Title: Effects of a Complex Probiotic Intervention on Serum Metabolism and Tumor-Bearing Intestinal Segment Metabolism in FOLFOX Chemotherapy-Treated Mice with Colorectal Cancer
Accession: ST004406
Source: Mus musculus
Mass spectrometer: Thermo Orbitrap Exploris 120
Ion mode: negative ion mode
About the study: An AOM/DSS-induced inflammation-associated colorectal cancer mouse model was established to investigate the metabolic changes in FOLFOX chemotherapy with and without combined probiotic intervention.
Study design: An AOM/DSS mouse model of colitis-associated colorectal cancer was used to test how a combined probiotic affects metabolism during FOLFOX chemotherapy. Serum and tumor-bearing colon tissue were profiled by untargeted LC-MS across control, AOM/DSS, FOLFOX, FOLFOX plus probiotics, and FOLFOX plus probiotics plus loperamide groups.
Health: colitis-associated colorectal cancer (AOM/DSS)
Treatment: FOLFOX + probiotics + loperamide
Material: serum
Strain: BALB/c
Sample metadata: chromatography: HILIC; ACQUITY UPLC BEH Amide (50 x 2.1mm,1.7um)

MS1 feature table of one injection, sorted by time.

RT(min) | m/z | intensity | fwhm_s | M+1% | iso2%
3.88 | 231.023 | 6.0e5 | 3 | 6 | -
3.88 | 237.037 | 2.0e5 | 3 | - | -
3.88 | 237.083 | 1.6e5 | 5 | - | -
3.88 | 147.029 | 1.6e5 | 5 | - | -
3.88 | 315.080 | 1.6e5 | 3 | - | -
3.88 | 624.144 | 1.4e5 | 3 | - | -
3.88 | 359.044 | 1.4e5 | 3 | - | -
3.88 | 250.030 | 1.2e5 | 5 | - | -
3.88 | 128.035 | 1.2e5 | 4 | - | -
3.88 | 168.027 | 1.2e5 | 4 | - | -
3.88 | 337.062 | 1.2e5 | 3 | - | -
3.88 | 321.094 | 1.0e5 | 2 | - | -
3.88 | 365.058 | 8.2e4 | 4 | - | -
3.88 | 343.076 | 7.7e4 | 3 | - | -
3.88 | 102.056 | 7.5e4 | 4 | - | -
3.88 | 365.104 | 6.7e4 | 4 | - | -
3.88 | 343.123 | 6.3e4 | 3 | - | -
3.88 | 332.033 | 6.0e4 | 6 | - | -
3.88 | 425.122 | 6.0e4 | 20 | - | -
3.88 | 674.813 | 5.6e4 | 3 | - | -
3.88 | 314.096 | 4.7e4 | 3 | - | -
3.88 | 375.018 | 4.6e4 | 3 | - | -
3.88 | 528.079 | 4.6e4 | 3 | - | -
3.88 | 414.036 | 4.3e4 | 6 | - | -
3.88 | 228.048 | 3.9e4 | 4 | - | -
3.88 | 256.044 | 3.7e4 | 6 | - | -
3.88 | 381.032 | 3.6e4 | 2 | - | -
3.88 | 173.056 | 3.5e4 | 5 | - | -
3.88 | 253.004 | 3.4e4 | 4 | - | -
3.88 | 444.023 | 2.9e4 | 3 | - | -
3.88 | 134.049 | 2.9e4 | 4 | - | -
3.88 | 441.047 | 2.9e4 | 3 | - | -
3.88 | 372.026 | 2.9e4 | 8 | - | -
3.88 | 447.108 | 2.8e4 | 4 | - | -
3.88 | 336.078 | 2.7e4 | 3 | - | -
3.89 | 416.178 | 2.6e5 | 2 | - | -
3.89 | 160.025 | 4.3e4 | 4 | - | -
3.90 | 147.963 | 3.2e4 | 19 | - | -
3.94 | 300.085 | 4.3e5 | 3 | - | -
3.94 | 226.048 | 3.6e5 | 2 | - | -
3.94 | 104.035 | 1.4e5 | 3 | - | -
3.94 | 118.051 | 1.0e5 | 6 | - | -
3.94 | 322.066 | 6.0e4 | 3 | - | -
3.94 | 503.210 | 4.6e4 | 2 | - | -
3.94 | 321.062 | 4.4e4 | 8 | - | -
3.96 | 148.970 | 5.0e4 | 19 | - | -
3.97 | 217.082 | 4.0e4 | 6 | - | -
3.97 | 160.061 | 3.3e4 | 6 | - | -
3.98 | 132.030 | 2.2e5 | 3 | - | -
4.01 | 239.114 | 1.5e5 | 3 | 12 | -
4.01 | 386.032 | 7.8e4 | 3 | - | -
4.01 | 324.092 | 4.9e4 | 4 | - | -
4.02 | 132.030 | 2.4e5 | 13 | - | -
4.02 | 236.015 | 3.4e4 | 7 | - | -
4.04 | 172.957 | 2.0e5 | 20 | - | -
4.04 | 167.931 | 3.4e4 | 19 | - | -
4.04 | 426.960 | 2.9e4 | 12 | - | -
4.05 | 101.024 | 2.0e5 | 7 | - | -
4.05 | 387.025 | 4.6e4 | 13 | - | -
4.05 | 247.093 | 4.4e4 | 5 | - | -
4.05 | 344.957 | 3.5e4 | 11 | - | -
4.05 | 162.939 | 3.5e4 | 18 | - | -
4.05 | 232.978 | 3.1e4 | 18 | - | -
4.07 | 225.099 | 1.0e5 | 3 | - | -
4.07 | 258.038 | 4.4e4 | 8 | - | -
4.07 | 262.955 | 3.1e4 | 12 | - | -
4.07 | 146.958 | 3.1e4 | 16 | - | -
4.08 | 278.000 | 1.3e5 | 20 | - | -
4.09 | 203.067 | 5.8e4 | 6 | - | -
4.11 | 288.949 | 6.8e5 | 3 | - | -
4.12 | 89.024 | 1.9e6 | 2 | 3 | -
4.12 | 141.016 | 1.7e6 | 10 | - | -
4.12 | 96.964 | 4.5e5 | 3 | - | -
4.12 | 118.941 | 3.2e5 | 4 | - | -
4.12 | 158.993 | 3.1e5 | 6 | - | -
4.12 | 275.020 | 2.4e5 | 3 | - | -
4.12 | 103.040 | 2.1e5 | 6 | - | -
4.12 | 198.927 | 1.5e5 | 3 | - | -
4.12 | 178.912 | 1.2e5 | 3 | - | -
4.12 | 112.051 | 1.2e5 | 6 | - | -
4.12 | 123.902 | 1.0e5 | 7 | - | -
4.12 | 96.984 | 9.6e4 | 2 | - | -
4.12 | 156.926 | 8.2e4 | 3 | - | -
4.12 | 128.035 | 6.5e4 | 8 | - | -
4.12 | 197.921 | 6.4e4 | 3 | - | -
4.12 | 147.946 | 5.7e4 | 7 | - | -
4.12 | 103.003 | 5.7e4 | 20 | - | -
4.12 | 256.960 | 5.5e4 | 6 | - | -
4.12 | 283.255 | 5.3e4 | 20 | - | -
4.12 | 75.008 | 4.8e4 | 6 | - | -
4.12 | 115.040 | 4.5e4 | 9 | - | -
4.12 | 122.024 | 4.3e4 | 14 | - | -
4.12 | 102.027 | 4.2e4 | 13 | - | -
4.12 | 436.820 | 4.1e4 | 3 | - | -
4.12 | 309.279 | 3.9e4 | 16 | - | -
4.12 | 125.024 | 3.6e4 | 6 | - | -
4.12 | 307.263 | 3.3e4 | 10 | - | -
4.12 | 129.055 | 3.0e4 | 7 | - | -
4.12 | 223.027 | 2.9e4 | 5 | - | -
4.12 | 242.175 | 2.7e4 | 11 | - | -
4.13 | 195.926 | 1.5e6 | 3 | - | -
4.13 | 236.883 | 1.3e6 | 3 | - | -
4.13 | 336.857 | 1.2e6 | 4 | - | -
4.13 | 254.893 | 1.1e6 | 3 | - | -
4.13 | 176.916 | 1.0e6 | 3 | - | -
4.13 | 456.806 | 8.3e5 | 4 | - | -
4.13 | 98.964 | 5.7e5 | 3 | - | -
4.13 | 97.959 | 5.6e5 | 3 | - | -
4.13 | 314.876 | 5.3e5 | 3 | - | -
4.13 | 472.780 | 5.1e5 | 4 | - | -
4.13 | 96.955 | 4.8e5 | 3 | - | -
4.13 | 259.838 | 4.2e5 | 3 | - | -
4.13 | 352.831 | 3.2e5 | 3 | - | -
4.13 | 96.963 | 2.8e5 | 3 | - | -
4.13 | 232.882 | 2.6e5 | 3 | - | -
4.13 | 314.859 | 2.5e5 | 4 | - | -
4.13 | 116.071 | 2.0e5 | 8 | - | -
4.13 | 73.029 | 2.0e5 | 5 | - | -
4.13 | 434.825 | 2.0e5 | 3 | - | -
4.13 | 79.957 | 2.0e5 | 3 | - | -
4.13 | 198.918 | 1.9e5 | 3 | - | -
4.13 | 218.904 | 1.9e5 | 3 | - | -
4.13 | 130.087 | 1.8e5 | 9 | - | -
4.13 | 179.882 | 1.7e5 | 3 | - | -
4.13 | 238.879 | 1.6e5 | 3 | - | -
4.13 | 327.232 | 1.5e5 | 68 | - | -
4.13 | 338.852 | 1.4e5 | 3 | - | -
4.13 | 96.965 | 1.3e5 | 3 | - | -
4.13 | 330.839 | 1.3e5 | 3 | - | -
4.13 | 97.964 | 1.3e5 | 3 | - | -
4.13 | 88.040 | 1.3e5 | 5 | - | -
4.13 | 474.777 | 1.1e5 | 5 | - | -
4.13 | 96.953 | 9.9e4 | 3 | - | -
4.13 | 114.056 | 8.7e4 | 8 | - | -
4.13 | 178.962 | 7.5e4 | 3 | - | -
4.13 | 294.886 | 7.2e4 | 3 | - | -
4.13 | 112.985 | 7.1e4 | 5 | - | -
4.13 | 113.024 | 6.5e4 | 12 | - | -
4.13 | 171.102 | 6.3e4 | 7 | - | -
4.13 | 90.009 | 6.3e4 | 5 | - | -
4.13 | 196.910 | 6.1e4 | 5 | - | -
4.13 | 71.014 | 5.9e4 | 5 | - | -
4.13 | 171.910 | 5.4e4 | 13 | - | -
4.13 | 534.785 | 5.1e4 | 3 | - | -
4.13 | 285.269 | 5.0e4 | 6 | - | -
4.13 | 111.020 | 4.7e4 | 5 | - | -
4.13 | 283.104 | 4.1e4 | 5 | - | -
4.13 | 390.293 | 3.8e4 | 8 | - | -
4.13 | 329.248 | 3.7e4 | 5 | - | -
4.13 | 349.020 | 3.4e4 | 3 | - | -
4.13 | 157.123 | 3.1e4 | 11 | - | -
4.13 | 174.987 | 3.1e4 | 4 | - | -
4.13 | 234.879 | 2.9e4 | 4 | - | -
4.14 | 88.988 | 9.5e5 | 5 | 4 | -
4.14 | 576.756 | 4.2e5 | 4 | - | -
4.14 | 592.730 | 3.4e5 | 4 | - | -
4.14 | 196.885 | 2.6e5 | 4 | - | -
4.14 | 712.678 | 1.8e5 | 3 | - | -
4.14 | 696.704 | 1.7e5 | 3 | - | -
4.14 | 458.802 | 1.6e5 | 4 | - | -
4.14 | 594.726 | 1.1e5 | 4 | - | -
4.14 | 312.880 | 1.0e5 | 4 | - | -
4.14 | 578.751 | 9.8e4 | 3 | - | -
4.14 | 238.891 | 9.7e4 | 5 | - | -
4.14 | 816.654 | 9.4e4 | 2 | - | -
4.14 | 488.755 | 9.0e4 | 3 | - | -
4.14 | 102.056 | 6.4e4 | 5 | - | -
4.14 | 251.866 | 6.1e4 | 4 | - | -
4.14 | 87.008 | 4.2e4 | 8 | - | -
4.14 | 286.971 | 3.8e4 | 5 | - | -
4.14 | 437.290 | 3.4e4 | 8 | - | -
4.14 | 105.989 | 3.4e4 | 15 | - | -
4.14 | 162.982 | 3.2e4 | 5 | - | -
4.14 | 112.040 | 2.9e4 | 6 | - | -
4.16 | 330.891 | 4.5e5 | 3 | 14 | 16
4.16 | 304.981 | 3.9e5 | 2 | - | -
4.16 | 253.913 | 3.7e5 | 3 | 17 | -
4.16 | 254.910 | 3.6e5 | 3 | - | -
4.16 | 274.103 | 3.0e5 | 5 | - | -
4.16 | 348.902 | 2.2e5 | 5 | - | -
4.16 | 392.923 | 1.2e5 | 5 | - | -
4.16 | 207.014 | 1.1e5 | 5 | - | -
4.16 | 298.915 | 1.1e5 | 3 | - | -
4.16 | 408.868 | 9.9e4 | 2 | - | -
4.16 | 374.813 | 7.3e4 | 5 | - | -
4.16 | 390.857 | 6.7e4 | 4 | - | -
4.16 | 116.982 | 6.7e4 | 4 | - | -
4.16 | 372.070 | 6.5e4 | 3 | - | -
4.16 | 380.821 | 5.5e4 | 5 | - | -
4.16 | 233.077 | 5.1e4 | 5 | - | -
4.16 | 683.099 | 4.1e4 | 9 | - | -
4.16 | 138.970 | 3.2e4 | 5 | - | -
4.17 | 287.952 | 1.8e6 | 4 | - | -
4.17 | 88.988 | 1.4e6 | 11 | 3 | 1
4.17 | 366.926 | 1.3e6 | 4 | 20 | 9
4.17 | 210.972 | 9.2e5 | 36 | - | -
4.17 | 289.948 | 7.6e5 | 4 | 17 | -
4.17 | 348.915 | 7.5e5 | 3 | 16 | 10
4.17 | 330.996 | 7.3e5 | 4 | 14 | 5
4.17 | 314.964 | 6.9e5 | 3 | 13 | 7
4.17 | 269.942 | 6.9e5 | 3 | - | -
4.17 | 101.024 | 5.3e5 | 15 | - | -
4.17 | 290.945 | 4.4e5 | 4 | - | -
4.17 | 272.882 | 4.4e5 | 4 | - | -
4.17 | 198.953 | 4.1e5 | 4 | - | -
4.17 | 365.930 | 3.3e5 | 2 | - | -
4.17 | 312.985 | 3.3e5 | 3 | 14 | -
4.17 | 271.938 | 3.2e5 | 3 | - | -
4.17 | 312.855 | 3.0e5 | 3 | - | -
4.17 | 236.987 | 2.9e5 | 5 | - | -
4.17 | 115.003 | 2.6e5 | 9 | - | -
4.17 | 209.975 | 2.2e5 | 35 | - | -
4.17 | 310.854 | 2.1e5 | 3 | - | -
4.17 | 177.003 | 2.0e5 | 3 | - | -
4.17 | 309.855 | 1.9e5 | 5 | - | -
4.17 | 347.919 | 1.9e5 | 2 | - | -
4.17 | 313.968 | 1.8e5 | 2 | - | -
4.17 | 306.856 | 1.7e5 | 3 | - | -
4.17 | 272.935 | 1.7e5 | 3 | - | -
4.17 | 135.029 | 1.6e5 | 3 | - | -
4.17 | 390.832 | 1.6e5 | 2 | - | -
4.17 | 329.999 | 1.6e5 | 3 | - | -
4.17 | 220.939 | 1.6e5 | 5 | - | -
4.17 | 444.903 | 1.5e5 | 3 | - | -
4.17 | 372.970 | 1.5e5 | 2 | - | -
4.17 | 408.973 | 1.4e5 | 2 | - | -
4.17 | 260.872 | 1.4e5 | 7 | - | -
4.17 | 235.008 | 1.3e5 | 4 | - | -
4.17 | 240.870 | 1.3e5 | 5 | - | -
4.17 | 311.855 | 1.3e5 | 5 | - | -
4.17 | 388.831 | 1.2e5 | 2 | - | -
4.17 | 387.832 | 1.2e5 | 2 | - | -
4.17 | 426.894 | 1.1e5 | 2 | - | -
4.17 | 308.854 | 1.1e5 | 5 | - | -
4.17 | 192.961 | 1.1e5 | 3 | - | -
4.17 | 470.900 | 1.1e5 | 3 | - | -
4.17 | 237.870 | 9.4e4 | 5 | - | -
4.17 | 200.944 | 9.3e4 | 7 | - | -
4.17 | 234.871 | 9.2e4 | 5 | - | -
4.17 | 273.882 | 9.2e4 | 3 | - | -
4.17 | 197.957 | 8.6e4 | 5 | - | -
4.17 | 166.014 | 8.2e4 | 10 | - | -
4.17 | 238.869 | 8.0e4 | 6 | - | -
4.17 | 392.834 | 7.5e4 | 3 | - | -
4.17 | 311.989 | 7.4e4 | 5 | - | -
4.17 | 283.067 | 7.4e4 | 6 | - | -
4.17 | 390.962 | 6.9e4 | 2 | - | -
4.17 | 392.941 | 6.6e4 | 2 | - | -
4.17 | 236.870 | 6.1e4 | 2 | - | -
4.17 | 282.947 | 6.1e4 | 13 | - | -
4.17 | 235.991 | 5.9e4 | 5 | - | -
4.17 | 242.872 | 5.7e4 | 5 | - | -
4.17 | 216.964 | 5.4e4 | 3 | - | -
4.17 | 294.992 | 5.2e4 | 5 | - | -
4.17 | 181.937 | 4.7e4 | 8 | - | -
4.17 | 350.858 | 4.6e4 | 2 | - | -
4.17 | 274.879 | 4.6e4 | 3 | - | -
4.17 | 199.953 | 4.5e4 | 4 | - | -
4.17 | 153.991 | 4.3e4 | 4 | - | -
4.17 | 138.987 | 4.2e4 | 10 | - | -
4.17 | 268.973 | 4.1e4 | 3 | - | -
4.17 | 360.952 | 4.0e4 | 2 | - | -
4.17 | 373.042 | 3.8e4 | 3 | - | -
4.17 | 407.976 | 3.7e4 | 5 | - | -
4.17 | 321.063 | 3.4e4 | 8 | - | -
4.17 | 188.019 | 3.1e4 | 3 | - | -
4.17 | 258.920 | 2.9e4 | 3 | - | -
4.18 | 282.975 | 3.4e5 | 9 | - | -
4.18 | 333.058 | 1.7e5 | 3 | - | -
4.18 | 281.978 | 8.6e4 | 7 | - | -
4.18 | 132.995 | 6.0e4 | 37 | - | -
4.18 | 283.974 | 4.3e4 | 4 | - | -
4.18 | 327.001 | 4.0e4 | 5 | - | -
4.18 | 211.970 | 3.5e4 | 19 | - | -
4.18 | 284.971 | 2.8e4 | 3 | - | -
4.18 | 364.950 | 2.8e4 | 10 | - | -
4.20 | 262.953 | 2.3e5 | 11 | - | -
4.20 | 261.001 | 8.1e4 | 5 | - | -
4.20 | 243.895 | 2.8e4 | 12 | - | -
4.21 | 111.008 | 7.1e5 | 4 | 5 | -
4.21 | 85.029 | 6.1e5 | 2 | 5 | -
4.21 | 101.981 | 5.9e4 | 38 | - | -
4.21 | 298.922 | 3.5e4 | 12 | - | -
4.22 | 171.006 | 4.0e5 | 9 | 4 | 22
4.22 | 200.965 | 1.2e5 | 13 | - | -
4.22 | 187.024 | 4.9e4 | 8 | - | -
4.22 | 260.088 | 4.2e4 | 5 | - | -
4.22 | 274.990 | 3.1e4 | 14 | - | -
4.24 | 212.980 | 7.2e5 | 3 | - | -
4.24 | 146.965 | 4.6e5 | 5 | - | -
4.24 | 303.082 | 3.6e5 | 3 | - | -
4.24 | 285.072 | 2.4e5 | 2 | - | -
4.24 | 203.055 | 3.3e4 | 8 | - | -
4.25 | 115.003 | 1.6e5 | 11 | - | -
4.25 | 173.965 | 1.3e5 | 35 | - | -
4.26 | 138.980 | 4.3e4 | 8 | - | -
4.26 | 181.009 | 3.0e4 | 28 | - | -
4.28 | 189.040 | 8.9e4 | 4 | - | -
4.28 | 300.048 | 6.0e4 | 9 | - | -
4.30 | 595.770 | 2.1e5 | 4 | 57 | -
4.30 | 229.010 | 6.6e4 | 3 | - | -
4.30 | 274.975 | 2.9e4 | 33 | - | -
4.32 | 157.014 | 3.1e5 | 4 | - | -
4.32 | 217.991 | 3.0e4 | 21 | - | -
4.38 | 410.458 | 3.5e4 | 3 | - | -
4.40 | 616.192 | 1.8e5 | 3 | 59 | -
4.40 | 794.822 | 9.0e4 | 3 | 72 | -
4.41 | 275.088 | 5.2e4 | 5 | - | -
4.42 | 247.057 | 2.9e4 | 6 | - | -
4.44 | 673.280 | 8.0e4 | 4 | - | -
4.44 | 695.791 | 3.6e4 | 2 | - | -
4.45 | 146.965 | 9.0e5 | 14 | - | -
4.45 | 101.024 | 4.0e5 | 6 | - | -
4.45 | 710.814 | 3.4e5 | 4 | 74 | -
4.45 | 660.291 | 2.2e5 | 4 | 55 | -
4.45 | 158.993 | 1.8e5 | 5 | - | -
4.49 | 174.988 | 2.3e5 | 15 | 7 | -
4.49 | 494.682 | 5.9e4 | 6 | 57 | -
4.50 | 146.965 | 9.8e5 | 13 | - | -
4.50 | 239.039 | 1.1e5 | 44 | - | -
4.50 | 688.286 | 3.2e4 | 5 | 48 | -
4.52 | 781.317 | 2.9e5 | 4 | 93 | -
4.54 | 803.830 | 7.9e4 | 3 | 80 | -
4.54 | 696.282 | 6.7e4 | 3 | 81 | -
4.56 | 818.851 | 1.6e6 | 5 | 79 | -
4.56 | 829.842 | 1.3e5 | 5 | 80 | -
4.56 | 840.833 | 6.5e4 | 4 | 67 | -
4.56 | 90.984 | 5.9e4 | 5 | - | -
4.56 | 837.828 | 5.7e4 | 5 | 74 | -
4.56 | 91.040 | 4.3e4 | 4 | - | -
4.56 | 848.819 | 4.0e4 | 4 | 82 | -
4.56 | 299.005 | 3.6e4 | 28 | - | -
4.57 | 768.327 | 4.9e5 | 5 | 71 | -
4.57 | 545.565 | 1.1e5 | 5 | 83 | -
4.57 | 143.991 | 6.4e4 | 42 | - | -
4.57 | 787.314 | 4.7e4 | 5 | 52 | -
4.57 | 779.319 | 4.0e4 | 5 | 84 | -
4.58 | 141.016 | 1.0e6 | 13 | - | -
4.58 | 101.024 | 7.0e5 | 13 | - | -
4.58 | 196.994 | 1.2e5 | 67 | - | -
4.58 | 796.322 | 9.1e4 | 4 | 69 | -
4.58 | 259.022 | 9.0e4 | 13 | - | -
4.58 | 162.030 | 6.8e4 | 48 | - | -
4.58 | 673.704 | 6.5e4 | 5 | 60 | -
4.58 | 203.103 | 6.4e4 | 15 | - | -
4.58 | 140.011 | 3.6e4 | 11 | - | -
4.58 | 178.983 | 3.3e4 | 51 | - | -
4.58 | 511.882 | 3.1e4 | 4 | 67 | -
4.60 | 88.988 | 9.7e5 | 13 | - | -
4.60 | 117.019 | 1.5e5 | 23 | - | -
4.60 | 899.877 | 6.8e4 | 3 | 90 | -
4.60 | 896.902 | 3.8e4 | 5 | 81 | -
4.60 | 154.975 | 3.0e4 | 18 | - | -
4.61 | 1088.525 | 4.7e4 | 14 | - | -
4.61 | 302.146 | 3.6e4 | 8 | - | -
4.61 | 305.000 | 3.6e4 | 17 | - | -
4.62 | 804.320 | 2.2e5 | 3 | 70 | -
4.62 | 967.910 | 4.5e4 | 5 | - | -
4.62 | 1009.988 | 4.3e4 | 4 | 108 | -
4.62 | 870.718 | 4.0e4 | 13 | - | -
4.62 | 360.952 | 2.9e4 | 17 | - | -
4.64 | 195.050 | 1.1e5 | 61 | - | -
4.64 | 242.079 | 5.2e4 | 7 | - | -
4.65 | 1089.024 | 4.0e4 | 12 | - | -
4.66 | 274.140 | 8.0e4 | 9 | - | -
4.66 | 161.009 | 4.1e4 | 24 | - | -
4.66 | 665.213 | 3.0e4 | 2 | - | -
4.66 | 260.124 | 2.9e4 | 11 | - | -
4.69 | 824.249 | 6.4e4 | 5 | 82 | -
4.70 | 130.087 | 1.2e5 | 57 | - | -
4.70 | 425.080 | 9.3e4 | 16 | - | -
4.70 | 205.035 | 8.7e4 | 18 | - | -
4.70 | 967.577 | 6.0e4 | 8 | - | -
4.70 | 1088.775 | 5.7e4 | 4 | - | -
4.70 | 1088.401 | 4.2e4 | 15 | 174 | -
4.70 | 236.064 | 3.2e4 | 30 | - | -
4.71 | 967.355 | 4.3e4 | 15 | 133 | -
4.73 | 88.988 | 8.4e5 | 5 | - | -
4.73 | 111.008 | 1.9e5 | 5 | - | -
4.73 | 967.466 | 6.4e4 | 12 | - | -
4.73 | 118.998 | 3.5e4 | 18 | - | -
4.73 | 633.125 | 3.0e4 | 9 | - | -
4.73 | 305.134 | 2.9e4 | 33 | - | -
4.74 | 133.014 | 1.7e6 | 12 | - | -
4.74 | 611.143 | 1.1e5 | 13 | - | -
4.74 | 340.930 | 1.0e5 | 18 | - | -
4.74 | 116.928 | 9.8e4 | 37 | - | -
4.74 | 967.798 | 5.0e4 | 24 | - | -
4.74 | 368.058 | 3.8e4 | 15 | - | -
4.74 | 960.968 | 2.8e4 | 5 | 117 | -
4.75 | 418.906 | 2.9e4 | 18 | - | -
4.78 | 372.969 | 1.2e5 | 11 | 14 | -
4.79 | 294.992 | 2.6e5 | 12 | - | -
4.79 | 111.008 | 2.3e5 | 5 | 8 | -
4.79 | 283.256 | 4.0e4 | 36 | - | -
4.79 | 178.972 | 3.1e4 | 30 | - | -
4.79 | 612.146 | 2.8e4 | 11 | - | -
4.80 | 213.085 | 5.6e4 | 8 | - | -
4.80 | 305.068 | 3.7e4 | 11 | - | -
4.82 | 293.996 | 6.9e4 | 12 | - | -
